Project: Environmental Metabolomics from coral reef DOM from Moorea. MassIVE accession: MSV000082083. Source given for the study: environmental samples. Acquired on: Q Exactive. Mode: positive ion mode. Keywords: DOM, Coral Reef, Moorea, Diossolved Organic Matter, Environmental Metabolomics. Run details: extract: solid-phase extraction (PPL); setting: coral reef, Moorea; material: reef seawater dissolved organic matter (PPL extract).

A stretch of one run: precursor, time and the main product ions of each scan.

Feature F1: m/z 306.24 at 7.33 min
No.;Ion m/z;height
1;88.076;6
2;93.070;4
3;197.133;6
4;207.117;4
5;219.175;100
6;225.128;16
7;243.138;12
8;271.133;23
9;289.143;32

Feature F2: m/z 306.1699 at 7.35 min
No.;Ion m/z;height
1;88.076;6
2;93.070;5
3;105.070;4
4;197.133;8
5;207.117;5
6;219.175;100
7;225.128;19
8;243.138;15
9;271.133;30
10;289.143;42
11;306.173;10

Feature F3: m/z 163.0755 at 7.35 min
No.;Ion m/z;height
1;105.034;100
2;163.076;31

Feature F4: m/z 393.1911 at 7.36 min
No.;Ion m/z;height
1;95.049;20
2;95.086;24
3;105.070;21
4;107.086;27
5;109.065;29
6;109.101;21
7;119.086;20
8;121.101;21
9;123.080;21
10;133.101;22
11;135.081;21
12;145.101;26
13;149.096;21
14;157.102;24
15;159.080;20
16;161.096;20
17;173.096;21
18;203.106;24
19;255.139;21
20;269.153;23
21;297.149;23
22;311.164;27
23;315.159;26
24;347.185;21
25;357.170;30
26;361.164;23
27;375.178;41
28;393.189;100

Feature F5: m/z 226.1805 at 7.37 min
No.;Ion m/z;height
1;79.054;6
2;81.070;26
3;83.086;22
4;84.960;13
5;93.070;12
6;95.086;24
7;97.065;7
8;97.101;14
9;100.076;6
10;100.112;19
11;107.086;18
12;109.101;8
13;111.081;9
14;121.101;17
15;127.076;33
16;135.117;6
17;143.997;7
18;149.133;7
19;162.008;12
20;163.148;35
21;166.122;9
22;173.133;7
23;180.175;72
24;181.159;10
25;198.186;8
26;208.053;13
27;208.170;11
28;226.181;100

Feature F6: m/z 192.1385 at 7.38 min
No.;Ion m/z;height
1;100.076;15
2;119.049;73
3;192.138;100

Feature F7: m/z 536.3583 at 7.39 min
No.;Ion m/z;height
1;81.070;2
2;93.070;4
3;95.049;3
4;105.070;2
5;107.086;2
6;109.065;4
7;110.097;53
8;119.086;2
9;133.102;4
10;135.081;2
11;161.096;2
12;430.333;6
13;448.343;12
14;500.339;6
15;518.348;13
16;536.359;100

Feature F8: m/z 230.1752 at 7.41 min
No.;Ion m/z;height
1;93.070;6
2;95.086;4
3;97.065;6
4;107.086;7
5;135.117;33
6;152.144;15
7;153.128;20
8;163.112;6
9;170.154;7
10;180.138;6
11;198.149;100

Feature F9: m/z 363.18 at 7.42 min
No.;Ion m/z;height
1;93.070;15
2;107.086;17
3;115.075;57
4;119.086;15
5;129.019;21
6;133.102;12
7;145.101;12
8;157.101;15
9;159.117;13
10;161.097;12
11;169.101;12
12;171.117;14
13;197.133;13
14;199.112;13
15;243.101;12
16;243.138;14
17;253.160;12
18;257.154;19
19;271.169;15
20;281.154;13
21;285.148;17
22;299.164;29
23;303.159;15
24;317.175;18
25;327.159;24
26;331.154;12
27;345.170;40
28;363.180;100

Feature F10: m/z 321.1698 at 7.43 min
No.;Ion m/z;height
1;105.070;17
2;107.085;25
3;119.086;23
4;121.101;17
5;133.101;18
6;135.080;19
7;145.101;23
8;157.102;22
9;159.117;20
10;161.096;19
11;173.097;17
12;173.133;20
13;175.112;19
14;187.112;22
15;201.128;22
16;215.107;18
17;215.143;27
18;221.154;29
19;229.122;22
20;243.138;29
21;257.154;28
22;261.149;22
23;275.164;27
24;285.148;29
25;285.185;18
26;303.159;57
27;303.195;28
28;321.170;100

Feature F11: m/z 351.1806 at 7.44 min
No.;Ion m/z;height
1;81.070;28
2;95.086;31
3;105.070;29
4;107.086;40
5;109.065;30
6;119.086;35
7;121.101;28
8;123.081;51
9;135.081;28
10;145.101;37
11;157.101;38
12;159.117;32
13;161.096;28
14;171.117;35
15;175.112;29
16;185.132;28
17;213.128;30
18;227.144;32
19;245.153;30
20;255.138;29
21;259.169;30
22;273.149;35
23;287.164;52
24;305.175;31
25;315.159;37
26;333.170;62
27;333.206;38
28;351.179;100

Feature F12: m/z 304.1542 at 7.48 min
No.;Ion m/z;height
1;147.044;51
2;149.060;11
3;223.112;67
4;241.123;36
5;269.117;40
6;287.128;100
7;304.156;5

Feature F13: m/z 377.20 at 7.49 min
No.;Ion m/z;height
1;81.070;17
2;87.044;33
3;93.070;14
4;101.060;26
5;105.070;18
6;107.086;19
7;109.065;16
8;119.071;18
9;119.086;16
10;123.081;17
11;135.081;20
12;145.102;20
13;155.071;32
14;157.101;17
15;159.117;19
16;171.117;20
17;183.117;15
18;197.134;17
19;239.143;14
20;267.138;14
21;285.148;15
22;299.164;23
23;313.180;22
24;331.191;18
25;341.175;16
26;359.148;18
27;359.186;39
28;377.195;100

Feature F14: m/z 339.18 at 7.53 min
No.;Ion m/z;height
1;81.070;37
2;93.070;35
3;95.086;36
4;105.070;39
5;107.086;44
6;109.065;40
7;119.086;43
8;121.101;37
9;123.080;38
10;133.101;39
11;145.101;42
12;149.096;34
13;157.102;33
14;159.081;33
15;159.117;40
16;173.096;42
17;187.112;42
18;191.106;34
19;201.091;32
20;215.108;41
21;243.139;33
22;261.148;35
23;275.162;43
24;289.143;37
25;303.159;49
26;321.169;83
27;322.172;38
28;339.178;100

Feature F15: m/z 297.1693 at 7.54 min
No.;Ion m/z;height
1;79.054;45
2;97.065;52
3;105.070;43
4;107.086;52
5;119.086;71
6;121.101;49
7;123.080;50
8;133.101;67
9;135.080;49
10;141.055;100
11;147.117;43
12;149.096;45
13;153.091;44
14;159.081;60
15;159.117;59
16;161.133;64
17;165.091;50
18;173.133;61
19;175.148;47
20;201.127;62
21;205.086;68
22;205.122;46
23;219.138;71
24;233.153;50
25;247.133;53
26;265.106;63
27;279.159;85
28;297.169;71

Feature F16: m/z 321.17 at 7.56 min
No.;Ion m/z;height
1;93.070;18
2;95.049;23
3;107.086;23
4;109.065;18
5;119.086;21
6;133.101;20
7;145.102;22
8;159.117;20
9;161.096;20
10;171.117;17
11;173.096;18
12;173.132;21
13;177.091;19
14;183.117;19
15;187.113;19
16;201.092;18
17;201.127;21
18;215.144;20
19;219.138;17
20;243.138;29
21;257.153;29
22;261.148;20
23;275.164;28
24;285.148;27
25;289.143;21
26;303.158;43
27;303.194;22
28;321.168;100

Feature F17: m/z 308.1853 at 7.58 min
No.;Ion m/z;height
1;93.070;11
2;107.086;7
3;123.081;4
4;135.081;4
5;151.076;17
6;153.091;28
7;171.081;9
8;173.096;5
9;199.148;7
10;217.159;13
11;227.143;35
12;245.154;45
13;245.190;5
14;255.139;8
15;273.149;100
16;290.247;9
17;291.159;96
18;308.189;19

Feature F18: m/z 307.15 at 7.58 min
No.;Ion m/z;height
1;85.065;20
2;95.086;19
3;105.070;15
4;107.086;23
5;109.065;16
6;119.085;20
7;121.101;17
8;123.081;16
9;133.101;15
10;145.101;24
11;159.117;22
12;161.097;16
13;173.096;20
14;173.133;16
15;187.112;22
16;201.128;22
17;205.122;17
18;215.107;15
19;229.123;26
20;243.138;19
21;247.133;31
22;261.148;22
23;271.169;22
24;275.128;30
25;289.144;28
26;289.180;32
27;290.147;18
28;307.152;100

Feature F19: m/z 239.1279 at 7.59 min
No.;Ion m/z;height
1;105.034;100
2;117.055;31
3;119.086;5
4;121.101;5
5;123.081;5
6;133.101;6
7;149.060;62
8;161.096;5
9;163.076;25
10;179.107;8
11;197.117;6
12;239.127;10

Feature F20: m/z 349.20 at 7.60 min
No.;Ion m/z;height
1;93.070;28
2;105.070;24
3;107.086;26
4;109.065;26
5;119.086;27
6;121.102;24
7;133.102;24
8;145.101;25
9;157.102;28
10;159.117;25
11;171.117;27
12;183.117;29
13;187.112;25
14;211.113;25
15;225.128;23
16;229.123;27
17;243.138;25
18;257.154;24
19;271.133;29
20;285.153;28
21;285.185;28
22;303.159;27
23;303.196;25
24;313.180;28
25;317.138;22
26;331.153;41
27;331.191;52
28;349.201;100

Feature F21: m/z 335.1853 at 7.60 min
No.;Ion m/z;height
1;95.086;6
2;101.023;7
3;107.086;7
4;111.008;6
5;119.034;8
6;119.086;6
7;121.101;5
8;123.081;4
9;129.018;100
10;133.101;5
11;143.034;38
12;145.102;5
13;157.101;6
14;159.117;6
15;171.117;5
16;173.133;6
17;185.081;45
18;229.123;4
19;243.138;7
20;257.153;6
21;271.170;7
22;275.163;4
23;289.180;5
24;299.164;5
25;299.201;6
26;317.175;10
27;317.212;6
28;335.185;17

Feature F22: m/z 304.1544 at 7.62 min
No.;Ion m/z;height
1;147.044;62
2;149.060;12
3;173.060;5
4;175.016;45
5;195.117;5
6;197.097;4
7;197.133;14
8;208.089;5
9;223.112;98
10;225.128;4
11;231.078;42
12;241.123;52
13;251.107;7
14;269.117;87
15;287.128;100
16;304.155;10

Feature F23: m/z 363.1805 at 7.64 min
No.;Ion m/z;height
1;81.070;17
2;95.086;17
3;107.086;25
4;133.101;20
5;135.081;19
6;145.101;22
7;157.101;17
8;159.081;15
9;159.117;18
10;161.096;17
11;171.117;16
12;183.117;16
13;185.132;16
14;187.112;21
15;211.149;15
16;225.129;15
17;243.139;17
18;257.154;21
19;271.136;16
20;271.167;21
21;285.149;22
22;299.164;33
23;303.160;17
24;317.173;25
25;327.159;25
26;345.170;45
27;345.207;22
28;363.179;100

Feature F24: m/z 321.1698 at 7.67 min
No.;Ion m/z;height
1;93.070;18
2;95.086;17
3;105.070;16
4;107.085;17
5;109.065;19
6;119.086;20
7;121.101;18
8;123.081;17
9;133.101;23
10;145.102;21
11;157.102;20
12;159.117;20
13;171.117;18
14;173.096;19
15;173.133;21
16;187.113;19
17;197.133;19
18;201.127;21
19;229.122;18
20;243.138;30
21;257.154;24
22;261.149;23
23;275.165;28
24;285.149;17
25;285.185;17
26;303.159;46
27;303.195;28
28;321.169;100

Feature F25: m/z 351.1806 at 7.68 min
No.;Ion m/z;height
1;107.086;40
2;119.086;30
3;121.101;32
4;133.101;32
5;135.081;25
6;157.102;31
7;159.117;36
8;161.097;32
9;171.117;28
10;175.112;25
11;177.092;25
12;185.133;30
13;187.113;25
14;189.127;29
15;199.112;29
16;213.128;28
17;217.123;25
18;231.137;29
19;245.154;29
20;255.139;28
21;273.149;34
22;287.164;36
23;301.144;25
24;315.159;35
25;319.154;26
26;333.170;56
27;333.207;31
28;351.179;100

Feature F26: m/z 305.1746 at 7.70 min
No.;Ion m/z;height
1;81.070;24
2;95.086;19
3;107.086;21
4;109.065;18
5;119.086;22
6;129.018;36
7;133.101;18
8;145.102;19
9;157.101;30
10;159.117;22
11;161.097;17
12;171.117;20
13;185.097;17
14;185.132;17
15;199.112;17
16;199.149;20
17;213.129;20
18;227.107;19
19;227.144;20
20;241.160;17
21;245.117;19
22;245.154;30
23;259.141;21
24;259.170;27
25;269.154;20
26;287.130;18
27;287.164;59
28;305.174;100

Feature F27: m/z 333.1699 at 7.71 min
No.;Ion m/z;height
1;81.070;16
2;93.070;14
3;95.086;21
4;105.070;16
5;107.086;18
6;119.086;17
7;121.101;17
8;123.080;15
9;131.086;14
10;133.101;19
11;135.081;16
12;145.102;19
13;157.102;20
14;159.117;16
15;171.117;21
16;173.096;15
17;185.133;17
18;213.128;19
19;231.139;15
20;255.138;18
21;269.154;27
22;273.149;19
23;287.165;24
24;297.148;15
25;297.185;15
26;315.159;41
27;315.196;30
28;333.169;100

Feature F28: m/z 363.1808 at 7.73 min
No.;Ion m/z;height
1;81.070;22
2;105.070;18
3;107.086;21
4;109.065;17
5;119.086;19
6;121.102;18
7;129.019;61
8;133.101;21
9;145.102;19
10;159.118;21
11;161.097;16
12;169.101;15
13;171.117;21
14;183.116;16
15;185.081;19
16;225.128;16
17;239.145;18
18;243.138;16
19;257.155;20
20;271.169;19
21;285.149;23
22;299.164;32
23;303.160;19
24;317.175;21
25;327.159;23
26;345.170;59
27;345.207;21
28;363.180;100

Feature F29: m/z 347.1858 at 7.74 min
No.;Ion m/z;height
1;81.070;13
2;93.070;12
3;95.049;14
4;95.086;16
5;105.070;13
6;107.086;19
7;109.102;12
8;119.086;16
9;129.019;21
10;145.101;15
11;157.101;18
12;171.117;18
13;183.117;17
14;195.117;16
15;197.132;12
16;199.112;14
17;209.132;12
18;213.128;13
19;227.145;13
20;269.118;13
21;269.154;18
22;283.169;25
23;287.165;16
24;301.180;28
25;311.164;17
26;315.160;14
27;329.175;41
28;347.185;100

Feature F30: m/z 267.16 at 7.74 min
No.;Ion m/z;height
1;93.070;19
2;95.086;16
3;97.065;30
4;105.070;12
5;107.086;14
6;109.065;14
7;119.086;14
8;121.101;14
9;123.081;18
10;133.101;16
11;137.096;11
12;139.075;15
13;147.117;14
14;151.076;16
15;151.112;15
16;161.096;12
17;161.133;11
18;171.117;12
19;175.112;15
20;189.127;26
21;193.123;33
22;207.138;87
23;217.123;55
24;221.153;11
25;231.138;19
26;235.133;86
27;249.149;23
28;267.160;100

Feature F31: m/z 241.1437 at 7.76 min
No.;Ion m/z;height
1;93.070;4
2;95.049;6
3;95.086;4
4;97.065;4
5;109.065;44
6;121.101;33
7;123.081;100
8;127.076;17
9;139.112;6
10;141.091;12
11;145.102;11
12;149.096;35
13;151.076;8
14;163.112;20
15;173.096;8
16;183.102;80
17;191.107;13
18;223.132;4
19;241.140;4

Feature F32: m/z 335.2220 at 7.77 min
No.;Ion m/z;height
1;81.070;42
2;93.070;42
3;95.086;64
4;107.086;36
5;109.101;38
6;119.086;47
7;121.101;39
8;133.101;55
9;145.101;43
10;159.117;53
11;171.117;39
12;173.133;49
13;187.112;39
14;197.133;42
15;205.123;45
16;217.123;39
17;219.138;38
18;229.123;40
19;243.138;69
20;257.154;47
21;271.170;51
22;289.180;42
23;299.165;42
24;299.201;85
25;305.211;54
26;317.175;70
27;317.212;100
28;335.221;60

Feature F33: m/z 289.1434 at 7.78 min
No.;Ion m/z;height
1;81.070;22
2;83.086;16
3;91.055;14
4;93.070;100
5;105.070;33
6;107.086;39
7;119.086;15
8;121.065;25
9;123.081;17
10;133.101;14
11;143.086;21
12;147.044;18
13;149.060;22
14;151.076;96
15;155.086;17
16;157.101;19
17;181.123;18
18;183.118;18
19;187.112;16
20;197.133;33
21;207.118;27
22;215.143;22
23;225.128;65
24;229.121;15
25;243.138;72
26;271.133;43
27;271.169;25
28;289.143;99

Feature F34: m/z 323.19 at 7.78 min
No.;Ion m/z;height
1;95.086;38
2;107.086;48
3;109.065;36
4;119.086;47
5;121.102;36
6;123.081;32
7;133.102;34
8;135.080;40
9;143.086;31
10;145.102;39
11;157.101;34
12;159.117;32
13;161.097;39
14;171.117;40
15;175.112;34
16;203.106;38
17;217.123;41
18;227.144;31
19;231.139;36
20;233.153;45
21;245.118;38
22;245.155;50
23;259.171;44
24;261.185;75
25;287.164;36
26;291.121;31
27;305.175;83
28;323.186;100

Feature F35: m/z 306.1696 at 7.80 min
No.;Ion m/z;height
1;81.070;6
2;93.070;25
3;105.070;11
4;107.086;12
5;121.065;6
6;123.081;4
7;143.086;5
8;147.044;8
9;149.060;6
10;151.076;50
11;155.086;5
12;197.133;11
13;199.148;6
14;207.117;14
15;225.128;41
16;243.138;69
17;271.133;46
18;289.143;100
19;306.171;9

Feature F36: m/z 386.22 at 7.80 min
No.;Ion m/z;height
1;103.039;4
2;164.107;11
3;192.138;7
4;193.142;14
5;194.145;15
6;195.147;6
7;206.154;61
8;224.165;100
9;294.170;12

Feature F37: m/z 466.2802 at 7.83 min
No.;Ion m/z;height
1;84.045;9
2;102.055;14
3;115.076;11
4;124.076;8
5;129.018;4
6;133.101;5
7;142.087;8
8;222.150;4
9;234.150;9
10;431.206;5
11;448.270;100
12;466.282;67

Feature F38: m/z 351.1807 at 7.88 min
No.;Ion m/z;height
1;93.070;33
2;105.070;30
3;107.086;33
4;109.065;31
5;109.101;27
6;119.086;35
7;121.101;35
8;123.080;31
9;133.102;32
10;135.081;31
11;145.102;39
12;159.117;36
13;161.096;31
14;171.117;33
15;173.097;30
16;199.112;32
17;231.139;32
18;259.133;28
19;273.149;37
20;287.164;44
21;291.159;29
22;305.175;38
23;315.159;28
24;315.195;30
25;319.154;34
26;333.169;41
27;333.206;31
28;351.179;100

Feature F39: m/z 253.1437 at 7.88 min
No.;Ion m/z;height
1;81.070;6
2;85.065;6
3;107.086;4
4;109.065;16
5;111.081;4
6;113.060;8
7;127.075;18
8;141.055;11
9;151.076;13
10;169.086;8
11;175.112;4
12;179.070;26
13;197.081;58
14;207.138;100
15;217.123;5
16;221.118;18
17;235.133;10
18;253.144;66

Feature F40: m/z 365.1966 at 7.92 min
No.;Ion m/z;height
1;81.070;29
2;93.070;33
3;105.070;30
4;107.086;34
5;109.101;32
6;119.086;35
7;121.101;32
8;145.101;41
9;147.081;34
10;149.096;29
11;157.102;30
12;161.096;30
13;171.117;35
14;175.112;29
15;185.133;36
16;187.112;30
17;199.112;32
18;203.107;32
19;217.122;32
20;231.138;30
21;283.169;29
22;287.164;47
23;301.180;45
24;315.159;30
25;329.175;49
26;333.170;33
27;347.186;67
28;365.195;100

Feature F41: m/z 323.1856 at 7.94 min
No.;Ion m/z;height
1;93.070;33
2;105.070;44
3;107.086;43
4;119.086;38
5;121.101;34
6;133.102;45
7;145.102;51
8;157.101;51
9;159.117;55
10;171.117;46
11;175.112;37
12;185.133;67
13;189.091;34
14;199.148;39
15;213.128;33
16;217.123;41
17;227.144;63
18;231.102;44
19;245.118;39
20;245.154;62
21;255.138;36
22;259.169;45
23;273.149;60
24;287.164;55
25;291.159;33
26;300.062;62
27;305.175;60
28;323.184;100

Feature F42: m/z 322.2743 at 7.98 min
No.;Ion m/z;height
1;84.045;5
2;84.081;8
3;98.060;10
4;101.060;96
5;116.071;17
6;118.086;71
7;130.086;50
8;152.107;6
9;166.159;9
10;184.134;62
11;186.149;50
12;198.149;21
13;252.196;45
14;254.212;100
15;305.174;6
16;322.275;94

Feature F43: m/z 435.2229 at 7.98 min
No.;Ion m/z;height
1;115.076;100
2;129.018;25
3;139.003;5
4;157.013;12
5;183.065;9
6;185.081;12

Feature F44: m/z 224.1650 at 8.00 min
No.;Ion m/z;height
1;150.091;3
2;152.107;4
3;163.100;3
4;164.107;21
5;178.123;4
6;206.154;66
7;224.165;100

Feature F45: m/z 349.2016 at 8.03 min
No.;Ion m/z;height
1;81.070;26
2;93.070;21
3;95.086;23
4;107.086;31
5;109.065;24
6;119.086;26
7;133.101;25
8;135.081;24
9;145.101;22
10;157.101;28
11;159.117;25
12;161.096;21
13;169.101;21
14;183.117;25
15;185.133;21
16;201.128;22
17;239.180;35
18;241.196;29
19;243.139;25
20;257.154;25
21;271.134;23
22;271.168;29
23;285.148;20
24;285.185;44
25;313.180;31
26;331.154;35
27;331.190;56
28;349.200;100

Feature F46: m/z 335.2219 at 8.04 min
No.;Ion m/z;height
1;81.070;22
2;95.086;28
3;107.086;13
4;109.101;13
5;119.086;18
6;133.101;18
7;145.101;13
8;157.101;13
9;159.117;23
10;161.133;13
11;167.071;23
12;171.117;23
13;173.133;39
14;185.133;18
15;187.148;14
16;197.133;13
17;199.148;21
18;205.123;33
19;215.143;12
20;217.123;27
21;219.138;34
22;243.138;40
23;253.195;16
24;281.190;18
25;299.200;48
26;305.211;56
27;317.211;100
28;335.222;53

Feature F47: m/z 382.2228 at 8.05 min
No.;Ion m/z;height
1;81.070;4
2;125.060;7
3;139.075;7
4;147.117;9
5;161.133;6
6;193.123;4
7;195.138;8
8;217.123;6
9;245.118;4
10;255.175;7
11;273.185;20
12;283.170;8
13;291.195;20
14;301.180;25
15;319.190;17
16;329.175;8
17;333.170;4
18;347.186;100
19;365.197;54

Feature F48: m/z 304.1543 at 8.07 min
No.;Ion m/z;height
1;147.044;40
2;149.060;13
3;223.112;100
4;241.123;36
5;269.117;21
6;287.128;66

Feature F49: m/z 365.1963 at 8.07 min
No.;Ion m/z;height
1;81.070;37
2;93.070;37
3;95.049;37
4;95.086;41
5;105.070;37
6;107.086;54
7;109.065;34
8;119.086;47
9;121.101;34
10;123.080;31
11;133.101;36
12;145.102;40
13;147.117;32
14;157.102;34
15;159.117;47
16;173.132;31
17;185.133;30
18;199.111;30
19;217.123;37
20;245.118;33
21;269.154;39
22;287.164;38
23;301.180;58
24;315.160;31
25;319.191;37
26;329.175;49
27;347.186;89
28;365.195;100

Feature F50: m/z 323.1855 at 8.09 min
No.;Ion m/z;height
1;93.070;10
2;95.086;10
3;105.070;10
4;107.086;11
5;109.101;8
6;119.086;11
7;123.081;9
8;131.086;8
9;133.101;10
10;143.086;8
11;145.101;16
12;157.101;12
13;159.117;11
14;161.096;10
15;171.117;8
16;185.096;8
17;185.133;9
18;189.091;10
19;199.148;9
20;227.143;14
21;231.102;8
22;231.138;9
23;245.154;43
24;255.138;28
25;273.149;100
26;287.164;9
27;305.174;21
28;323.185;18

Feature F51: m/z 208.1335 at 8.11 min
No.;Ion m/z;height
1;84.960;49
2;102.970;9
3;120.981;3
4;125.986;9
5;143.997;17
6;165.079;3
7;208.134;100
